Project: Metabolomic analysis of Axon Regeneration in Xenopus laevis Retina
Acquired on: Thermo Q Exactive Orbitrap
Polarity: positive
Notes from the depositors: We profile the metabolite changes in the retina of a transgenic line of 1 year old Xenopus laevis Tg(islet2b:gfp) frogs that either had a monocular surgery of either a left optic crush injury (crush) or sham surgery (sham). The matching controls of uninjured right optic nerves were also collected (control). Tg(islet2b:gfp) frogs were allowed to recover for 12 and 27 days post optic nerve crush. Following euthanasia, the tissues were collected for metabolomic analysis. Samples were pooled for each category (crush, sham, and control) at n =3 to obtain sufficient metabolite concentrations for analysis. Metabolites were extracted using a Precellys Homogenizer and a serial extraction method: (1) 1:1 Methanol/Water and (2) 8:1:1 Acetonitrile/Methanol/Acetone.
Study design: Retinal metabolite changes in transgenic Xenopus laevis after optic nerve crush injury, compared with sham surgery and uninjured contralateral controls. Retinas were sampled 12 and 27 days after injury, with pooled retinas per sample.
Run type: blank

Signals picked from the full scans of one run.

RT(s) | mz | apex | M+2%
174 | 285.210 | 6.5e4 | -
174 | 316.082 | 6.5e4 | -
177 | 200.043 | 1.7e5 | -
177 | 94.045 | 1.7e5 | -
177 | 526.430 | 6.4e4 | -
178 | 284.338 | 1.9e5 | -
178 | 313.970 | 1.8e5 | -
178 | 91.114 | 6.5e4 | -
179 | 368.424 | 1.9e5 | -
179 | 199.180 | 1.2e5 | -
179 | 125.025 | 1.2e5 | -
179 | 334.286 | 1.1e5 | -
179 | 280.088 | 8.1e4 | -
179 | 71.082 | 8.1e4 | -
179 | 472.362 | 6.8e4 | -
181 | 346.310 | 3.1e5 | -
181 | 279.065 | 3.0e5 | -
181 | 282.315 | 3.0e5 | -
181 | 338.260 | 1.4e5 | -
181 | 312.362 | 1.3e5 | -
181 | 270.315 | 1.1e5 | -
181 | 126.022 | 1.0e5 | -
181 | 91.055 | 8.6e4 | -
181 | 442.352 | 5.9e4 | -
182 | 230.087 | 1.3e5 | -
182 | 172.169 | 6.2e4 | -
183 | 319.295 | 2.3e5 | -
183 | 226.085 | 1.1e5 | -
183 | 269.002 | 9.9e4 | -
183 | 226.069 | 7.9e4 | -
183 | 220.022 | 7.7e4 | -
183 | 323.039 | 6.8e4 | -
183 | 295.078 | 6.8e4 | -
183 | 77.071 | 6.7e4 | -
183 | 345.245 | 6.5e4 | -
183 | 165.054 | 5.6e4 | -
183 | 352.193 | 5.2e4 | -
185 | 295.044 | 1.3e5 | -
185 | 242.284 | 1.1e5 | -
185 | 163.133 | 7.9e4 | -
185 | 128.143 | 6.2e4 | -
186 | 214.983 | 3.1e5 | -
186 | 256.263 | 2.3e5 | -
186 | 94.053 | 1.8e5 | -
186 | 184.062 | 1.3e5 | -
186 | 286.310 | 1.1e5 | -
186 | 200.237 | 8.9e4 | -
186 | 283.174 | 7.1e4 | -
186 | 308.279 | 6.6e4 | -
186 | 77.039 | 5.3e4 | -
190 | 244.066 | 2.2e5 | -
190 | 308.062 | 1.8e5 | -
190 | 679.481 | 6.4e4 | -
191 | 284.322 | 2.5e5 | -
191 | 284.323 | 1.7e5 | -
191 | 279.031 | 1.4e5 | -
191 | 299.955 | 8.4e4 | -
191 | 384.295 | 6.0e4 | -
193 | 211.056 | 2.5e5 | -
193 | 283.018 | 2.4e5 | -
193 | 224.962 | 2.3e5 | -
193 | 185.059 | 1.6e5 | -
193 | 189.060 | 1.2e5 | -
193 | 152.983 | 1.0e5 | -
193 | 300.308 | 9.5e4 | -
196 | 83.053 | 2.1e5 | -
196 | 83.081 | 1.6e5 | -
196 | 168.052 | 1.1e5 | -
196 | 249.169 | 6.8e4 | -
196 | 140.107 | 5.9e4 | -
196 | 292.219 | 5.3e4 | -
197 | 95.060 | 3.1e5 | -
197 | 202.040 | 7.5e4 | -
197 | 113.071 | 6.4e4 | -
197 | 142.035 | 6.2e4 | -
199 | 130.086 | 9.9e4 | -
199 | 131.064 | 7.1e4 | -
199 | 254.159 | 6.3e4 | -
199 | 142.122 | 6.1e4 | -
200 | 195.010 | 8.2e4 | -
202 | 99.056 | 8.6e4 | -
202 | 240.144 | 6.6e4 | -
202 | 451.048 | 4.9e4 | -
204 | 193.133 | 2.3e5 | -
204 | 243.082 | 1.9e5 | -
204 | 230.247 | 1.5e5 | -
204 | 210.072 | 1.3e5 | -
204 | 173.956 | 1.2e5 | -
204 | 169.046 | 1.1e5 | -
204 | 440.267 | 1.0e5 | -
204 | 272.258 | 1.0e5 | -
204 | 141.006 | 8.9e4 | -
205 | 171.959 | 2.4e5 | -
205 | 285.015 | 1.5e5 | -
205 | 179.127 | 7.7e4 | -
205 | 571.121 | 6.7e4 | -
206 | 114.558 | 1.6e5 | -
206 | 158.117 | 7.4e4 | -
206 | 480.352 | 6.3e4 | -
206 | 215.983 | 6.1e4 | -
206 | 577.413 | 5.6e4 | -
208 | 100.111 | 1.3e5 | -
208 | 126.111 | 1.2e5 | -
208 | 417.208 | 9.2e4 | -
208 | 621.439 | 7.9e4 | -
208 | 433.283 | 6.5e4 | -
208 | 212.201 | 6.1e4 | -
208 | 351.169 | 5.7e4 | -
209 | 279.086 | 1.3e5 | -
209 | 213.989 | 7.8e4 | -
209 | 70.066 | 7.3e4 | -
209 | 752.514 | 5.7e4 | -
209 | 286.273 | 5.5e4 | -
211 | 126.128 | 6.4e4 | -
211 | 98.097 | 6.0e4 | -
211 | 299.955 | 6.0e4 | -
213 | 316.320 | 2.1e5 | -
213 | 271.151 | 1.8e5 | -
213 | 83.081 | 1.7e5 | -
213 | 296.294 | 1.6e5 | -
213 | 342.101 | 1.6e5 | -
213 | 172.169 | 1.3e5 | -
213 | 284.323 | 1.3e5 | -
213 | 278.117 | 1.2e5 | -
213 | 349.183 | 1.2e5 | -
213 | 228.232 | 1.1e5 | -
213 | 327.250 | 1.1e5 | -
213 | 286.565 | 1.0e5 | -
213 | 280.087 | 1.0e5 | -
213 | 272.294 | 9.4e4 | -
213 | 479.095 | 9.3e4 | -
213 | 255.156 | 8.6e4 | -
213 | 128.126 | 7.9e4 | -
213 | 241.183 | 6.8e4 | -
213 | 134.073 | 6.7e4 | -
213 | 140.126 | 6.5e4 | -
213 | 330.300 | 6.4e4 | -
214 | 83.069 | 1.6e5 | -
214 | 141.113 | 6.8e4 | -
215 | 115.123 | 1.4e5 | -
215 | 656.283 | 9.7e4 | -
215 | 376.182 | 9.6e4 | -
215 | 404.373 | 8.4e4 | -
215 | 199.169 | 8.2e4 | -
215 | 331.322 | 7.5e4 | -
215 | 390.321 | 7.1e4 | -
215 | 635.455 | 7.0e4 | -
215 | 392.213 | 6.7e4 | -
215 | 368.177 | 6.3e4 | -
215 | 115.087 | 6.0e4 | -
217 | 153.138 | 1.9e5 | -
217 | 173.078 | 7.1e4 | -
218 | 312.216 | 1.4e5 | -
218 | 109.522 | 1.1e5 | -
218 | 338.253 | 9.8e4 | -
218 | 295.044 | 8.9e4 | -
218 | 225.159 | 7.1e4 | -
218 | 357.347 | 6.9e4 | -
218 | 315.968 | 5.8e4 | -
220 | 142.142 | 1.6e5 | -
220 | 166.048 | 8.2e4 | -
222 | 135.101 | 1.1e5 | -
222 | 305.251 | 6.6e4 | -
222 | 202.180 | 5.4e4 | -
223 | 238.164 | 9.9e4 | -
223 | 77.071 | 7.4e4 | -
223 | 252.144 | 6.5e4 | -
223 | 142.123 | 6.1e4 | -
224 | 211.173 | 9.9e4 | -
224 | 179.118 | 4.8e4 | -
225 | 154.977 | 2.8e5 | -
225 | 101.108 | 2.8e5 | -
225 | 350.289 | 1.9e5 | -
225 | 373.146 | 1.9e5 | -
225 | 203.995 | 1.5e5 | -
225 | 124.112 | 1.4e5 | -
225 | 166.122 | 1.2e5 | -
225 | 210.160 | 1.1e5 | -
225 | 192.138 | 1.0e5 | -
225 | 101.109 | 8.0e4 | -
227 | 278.232 | 1.7e5 | -
227 | 172.169 | 6.5e4 | -
227 | 116.071 | 4.8e4 | -
228 | 148.097 | 2.0e5 | -
228 | 191.154 | 8.8e4 | -
228 | 296.206 | 8.3e4 | -
228 | 83.071 | 8.0e4 | -
228 | 240.144 | 7.8e4 | -
229 | 98.043 | 1.7e5 | -
229 | 127.087 | 9.4e4 | -
229 | 88.095 | 7.8e4 | -
229 | 213.989 | 6.6e4 | -
231 | 115.050 | 5.5e4 | -
232 | 226.959 | 1.4e5 | -
232 | 178.122 | 1.2e5 | -
232 | 198.004 | 1.0e5 | -
232 | 152.107 | 8.1e4 | -
232 | 249.169 | 6.4e4 | -
232 | 209.987 | 6.2e4 | -
232 | 130.106 | 5.6e4 | -
